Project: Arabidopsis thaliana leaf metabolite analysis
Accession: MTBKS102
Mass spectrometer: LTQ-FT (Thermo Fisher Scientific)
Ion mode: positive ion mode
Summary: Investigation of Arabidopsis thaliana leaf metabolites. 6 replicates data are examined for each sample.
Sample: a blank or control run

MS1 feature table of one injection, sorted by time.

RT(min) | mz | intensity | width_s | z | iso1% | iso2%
0.29 | 308.002 | 2.7e4 | 5 | - | - | -
0.43 | 309.999 | 8.3e4 | 4 | - | - | -
0.43 | 810.388 | 3.1e4 | 33 | 1 | 33 | -
0.54 | 265.954 | 2.4e4 | 11 | - | - | -
0.63 | 309.998 | 6.6e4 | 8 | - | - | -
0.69 | 308.001 | 7.8e4 | 19 | 1 | 14 | 99
0.71 | 267.951 | 2.2e4 | 20 | - | - | -
0.85 | 308.001 | 6.8e4 | 6 | - | - | -
0.85 | 265.954 | 2.3e4 | 33 | - | - | -
0.91 | 309.999 | 6.8e4 | 10 | - | - | -
0.91 | 553.267 | 5.5e4 | 5 | - | - | -
0.93 | 308.001 | 6.6e4 | 7 | - | - | -
1.01 | 310.002 | 3.1e4 | 7 | - | - | -
1.01 | 308.004 | 3.0e4 | 5 | - | - | -
1.11 | 609.311 | 2.9e4 | 9 | - | - | -
1.16 | 308.001 | 5.6e4 | 5 | - | - | -
1.27 | 308.002 | 6.4e4 | 7 | 1 | 21 | -
1.32 | 267.951 | 2.3e4 | 20 | - | - | -
1.42 | 609.264 | 4.3e4 | 25 | - | - | -
1.50 | 553.261 | 5.6e4 | 40 | - | - | -
1.52 | 610.284 | 2.7e5 | 35 | - | - | -
1.52 | 308.001 | 8.3e4 | 4 | - | - | -
1.52 | 309.999 | 7.9e4 | 6 | - | - | -
1.55 | 818.412 | 3.7e4 | 9 | - | - | -
1.58 | 311.995 | 2.3e4 | 7 | - | - | -
1.69 | 1101.696 | 5.1e5 | 66 | 1 | 73 | 25
1.69 | 1185.649 | 2.8e4 | 13 | - | - | -
1.72 | 309.999 | 7.0e4 | 12 | - | - | -
1.72 | 810.388 | 3.4e4 | 27 | 1 | 40 | -
1.72 | 1101.644 | 3.0e4 | 32 | 1 | 99 | 65
1.73 | 265.954 | 2.2e4 | 23 | - | - | -
1.78 | 311.995 | 2.6e4 | 23 | - | - | -
1.83 | 308.001 | 7.3e4 | 21 | - | - | -
1.84 | 309.998 | 8.2e4 | 11 | 1 | 14 | -
2.01 | 309.998 | 6.1e4 | 8 | - | - | -
2.04 | 308.002 | 6.3e4 | 4 | - | - | -
2.04 | 310.000 | 6.1e4 | 5 | - | - | -
2.19 | 308.003 | 6.1e4 | 6 | - | - | -
2.19 | 310.000 | 6.1e4 | 8 | - | - | -
2.19 | 553.268 | 4.9e4 | 13 | 3 | 89 | -
2.26 | 1139.652 | 3.4e4 | 55 | 1 | 71 | -
2.30 | 609.264 | 3.6e4 | 13 | - | - | -
2.30 | 311.995 | 2.3e4 | 8 | - | - | -
2.42 | 308.002 | 7.8e4 | 10 | - | - | -
2.42 | 311.996 | 2.4e4 | 10 | - | - | -
2.45 | 309.998 | 8.3e4 | 13 | - | - | -
2.46 | 1121.170 | 2.3e4 | 8 | - | - | -
2.48 | 610.285 | 2.5e5 | 34 | - | - | -
2.61 | 309.998 | 8.2e4 | 9 | - | - | -
2.61 | 829.389 | 5.1e4 | 37 | 1 | 37 | -
2.61 | 570.326 | 2.2e4 | 23 | - | - | -
2.63 | 311.995 | 2.6e4 | 9 | - | - | -
2.63 | 810.889 | 2.5e4 | 28 | - | - | -
2.72 | 818.413 | 2.5e4 | 38 | - | - | -
2.78 | 309.998 | 5.6e4 | 6 | - | - | -
2.82 | 308.001 | 7.4e4 | 6 | - | - | -
2.82 | 570.326 | 2.5e4 | 22 | - | - | -
2.89 | 810.388 | 2.5e4 | 13 | - | - | -
3.01 | 609.314 | 3.0e4 | 8 | - | - | -
3.05 | 829.400 | 2.9e4 | 5 | - | - | -
3.06 | 308.001 | 7.5e4 | 15 | 1 | 13 | 94
3.08 | 810.890 | 2.4e4 | 14 | - | - | -
3.28 | 1101.644 | 3.3e4 | 28 | - | - | -
3.40 | 308.001 | 6.6e4 | 5 | - | - | -
3.43 | 309.998 | 7.7e4 | 11 | 1 | 11 | -
3.43 | 829.389 | 4.5e4 | 9 | - | - | -
3.43 | 553.596 | 4.2e4 | 10 | - | - | -
3.43 | 609.265 | 4.2e4 | 9 | 1 | 36 | -
3.43 | 810.388 | 3.2e4 | 11 | - | - | -
3.48 | 311.995 | 3.0e4 | 25 | - | - | -
3.54 | 810.459 | 3.8e5 | 8 | - | - | -
3.54 | 609.313 | 2.9e4 | 7 | - | - | -
3.60 | 609.265 | 3.3e4 | 7 | - | - | -
3.60 | 810.387 | 2.2e4 | 15 | - | - | -
3.61 | 309.998 | 8.0e4 | 14 | - | - | -
3.61 | 308.001 | 7.6e4 | 8 | - | - | -
3.80 | 309.999 | 7.3e4 | 4 | - | - | -
3.81 | 308.001 | 7.6e4 | 8 | - | - | -
3.81 | 553.262 | 5.6e4 | 12 | 3 | 74 | -
3.81 | 810.390 | 3.5e4 | 4 | - | - | -
3.81 | 311.995 | 2.3e4 | 13 | - | - | -
3.81 | 570.326 | 2.2e4 | 11 | 2 | 54 | -
3.85 | 309.998 | 6.3e4 | 8 | - | - | -
3.89 | 308.002 | 3.7e4 | 4 | - | - | -
3.92 | 1140.655 | 2.5e4 | 34 | - | - | -
3.92 | 610.267 | 2.4e4 | 4 | - | - | -
3.92 | 808.407 | 2.2e4 | 16 | - | - | -
4.11 | 308.001 | 4.7e4 | 5 | - | - | -
4.14 | 309.998 | 7.3e4 | 15 | - | - | -
4.20 | 1101.697 | 8.3e5 | 7 | 1 | 67 | 22
4.23 | 570.325 | 2.5e4 | 16 | 2 | 55 | -
4.23 | 267.951 | 2.2e4 | 13 | - | - | -
4.28 | 311.995 | 2.4e4 | 25 | - | - | -
4.38 | 309.998 | 6.7e4 | 7 | - | - | -
4.45 | 265.954 | 2.2e4 | 23 | - | - | -
4.49 | 953.437 | 2.5e4 | 7 | - | - | -
4.61 | 308.002 | 5.5e4 | 6 | - | - | -
4.61 | 309.999 | 5.1e4 | 6 | 1 | 18 | -
4.66 | 309.998 | 6.0e4 | 10 | - | - | -
4.78 | 310.000 | 6.2e4 | 4 | - | - | -
4.78 | 308.002 | 6.2e4 | 6 | - | - | -
4.83 | 818.914 | 2.6e4 | 18 | - | - | -
5.00 | 1123.678 | 4.5e6 | 3 | 1 | 71 | 24
5.00 | 609.281 | 2.4e6 | 4 | 1 | 34 | 7
5.00 | 1101.696 | 1.8e6 | 4 | 1 | 63 | 24
5.00 | 810.414 | 1.1e6 | 4 | 2 | 87 | -
5.00 | 1139.653 | 6.5e5 | 3 | 1 | 62 | -
5.00 | 829.388 | 3.1e5 | 3 | - | - | -
5.00 | 267.951 | 1.5e5 | 3 | - | - | -
5.00 | 553.261 | 1.4e5 | 4 | 3 | 56 | -
5.00 | 265.954 | 1.4e5 | 3 | - | - | -
5.00 | 607.265 | 1.2e5 | 4 | - | - | -
5.00 | 818.411 | 4.5e4 | 5 | - | - | -
5.02 | 308.001 | 8.8e5 | 3 | 1 | 11 | 95
5.02 | 311.995 | 2.7e5 | 3 | - | - | -
5.02 | 308.003 | 1.6e5 | 5 | - | - | -
5.02 | 1118.721 | 1.6e5 | 3 | - | - | -
5.02 | 309.993 | 5.2e4 | 7 | - | - | -
5.17 | 1123.677 | 1.8e5 | 7 | 1 | 66 | 23
5.17 | 308.001 | 8.2e4 | 5 | 1 | 12 | 102
5.17 | 235.179 | 3.6e4 | 7 | - | - | -
5.17 | 1119.725 | 2.3e4 | 7 | - | - | -
5.19 | 810.414 | 1.6e5 | 7 | 2 | 91 | -
5.19 | 609.280 | 1.5e5 | 7 | 1 | 39 | 7
5.19 | 235.181 | 1.2e5 | 11 | 1 | 15 | -
5.19 | 1101.695 | 5.7e4 | 6 | 1 | 70 | 24
5.19 | 376.038 | 5.4e4 | 7 | - | - | -
5.19 | 378.035 | 4.4e4 | 7 | - | - | -
5.19 | 311.995 | 2.4e4 | 7 | - | - | -
5.21 | 308.001 | 6.5e4 | 6 | 1 | 15 | -
5.38 | 235.181 | 6.5e4 | 5 | - | - | -
5.38 | 309.999 | 2.5e4 | 5 | - | - | -
5.41 | 235.180 | 6.6e4 | 5 | - | - | -
5.47 | 235.181 | 1.0e5 | 9 | - | - | -
5.49 | 1123.677 | 1.3e5 | 10 | 1 | 72 | 27
5.49 | 308.001 | 6.2e4 | 10 | - | - | -
5.49 | 309.998 | 6.0e4 | 11 | 1 | 15 | 24
5.76 | 308.001 | 5.2e4 | 11 | 1 | 15 | 106
5.77 | 1125.684 | 3.4e4 | 10 | - | - | -
5.81 | 235.180 | 9.5e4 | 18 | 1 | 21 | -
6.01 | 309.999 | 3.3e4 | 3 | - | - | -
6.10 | 235.180 | 9.7e4 | 15 | - | - | -
6.10 | 308.001 | 4.5e4 | 5 | - | - | -
6.15 | 249.206 | 2.3e4 | 4 | - | - | -
6.21 | 235.181 | 7.7e4 | 5 | - | - | -
6.36 | 235.181 | 7.7e4 | 5 | 1 | 27 | -
6.50 | 235.180 | 9.6e4 | 12 | - | - | -
6.56 | 235.181 | 8.8e4 | 5 | 1 | 18 | -
6.59 | 235.180 | 8.5e4 | 4 | 1 | 18 | -
6.62 | 249.206 | 2.5e4 | 23 | - | - | -
6.69 | 235.181 | 9.9e4 | 23 | 1 | 16 | -
6.73 | 235.181 | 9.0e4 | 5 | - | - | -
6.73 | 376.038 | 5.0e4 | 83 | 1 | 14 | 86
7.16 | 235.180 | 8.9e4 | 12 | - | - | -
7.22 | 235.180 | 9.9e4 | 16 | - | - | -
7.23 | 309.998 | 4.8e4 | 8 | 1 | 19 | -
7.28 | 308.001 | 3.9e4 | 5 | - | - | -
7.39 | 308.001 | 3.9e4 | 8 | - | - | -
7.52 | 235.181 | 8.2e4 | 5 | 1 | 20 | -
7.58 | 235.180 | 8.2e4 | 21 | - | - | -
7.58 | 309.998 | 4.1e4 | 9 | - | - | -
7.72 | 235.180 | 8.3e4 | 13 | - | - | -
7.89 | 309.998 | 4.3e4 | 9 | - | - | -
7.99 | 235.181 | 8.6e4 | 19 | - | - | -
8.05 | 309.999 | 3.5e4 | 5 | - | - | -
8.26 | 235.181 | 9.0e4 | 17 | 1 | 17 | -
8.26 | 309.998 | 4.1e4 | 40 | - | - | -
8.36 | 376.038 | 4.0e4 | 29 | - | - | -
8.40 | 235.181 | 7.7e4 | 4 | - | - | -
8.60 | 235.181 | 7.9e4 | 5 | - | - | -
8.62 | 376.038 | 3.3e4 | 7 | - | - | -
8.71 | 309.998 | 4.1e4 | 16 | - | - | -
8.71 | 376.038 | 3.7e4 | 17 | - | - | -
8.71 | 308.001 | 3.5e4 | 5 | - | - | -
8.79 | 235.181 | 7.0e4 | 5 | 1 | 17 | -
8.89 | 235.181 | 8.7e4 | 17 | - | - | -
8.90 | 309.999 | 3.8e4 | 7 | - | - | -
9.01 | 235.181 | 7.9e4 | 12 | - | - | -
9.17 | 235.180 | 7.8e4 | 9 | - | - | -
9.25 | 235.181 | 6.9e4 | 6 | - | - | -
9.33 | 235.180 | 7.6e4 | 7 | 1 | 19 | -
9.37 | 235.180 | 8.8e4 | 8 | 1 | 17 | -
9.53 | 235.180 | 8.8e4 | 16 | - | - | -
9.72 | 308.001 | 3.2e4 | 6 | - | - | -
9.75 | 235.180 | 9.0e4 | 12 | 1 | 18 | -
9.82 | 235.181 | 8.8e4 | 6 | 1 | 21 | -
9.93 | 309.999 | 3.3e4 | 7 | - | - | -
10.00 | 235.181 | 9.2e4 | 19 | - | - | -
10.18 | 378.036 | 3.5e4 | 7 | - | - | -
10.19 | 309.998 | 4.4e4 | 37 | - | - | -
10.21 | 235.181 | 8.8e4 | 11 | - | - | -
10.21 | 308.001 | 3.6e4 | 6 | - | - | -
10.32 | 308.001 | 3.5e4 | 6 | - | - | -
10.38 | 235.180 | 9.1e4 | 7 | - | - | -
10.54 | 309.999 | 4.0e4 | 7 | 1 | 26 | -
10.63 | 235.181 | 8.9e4 | 16 | - | - | -
11.00 | 309.999 | 3.4e4 | 5 | - | - | -
11.03 | 308.001 | 4.5e4 | 43 | - | - | -
11.18 | 235.180 | 8.8e4 | 33 | - | - | -
11.20 | 309.998 | 4.0e4 | 13 | - | - | -
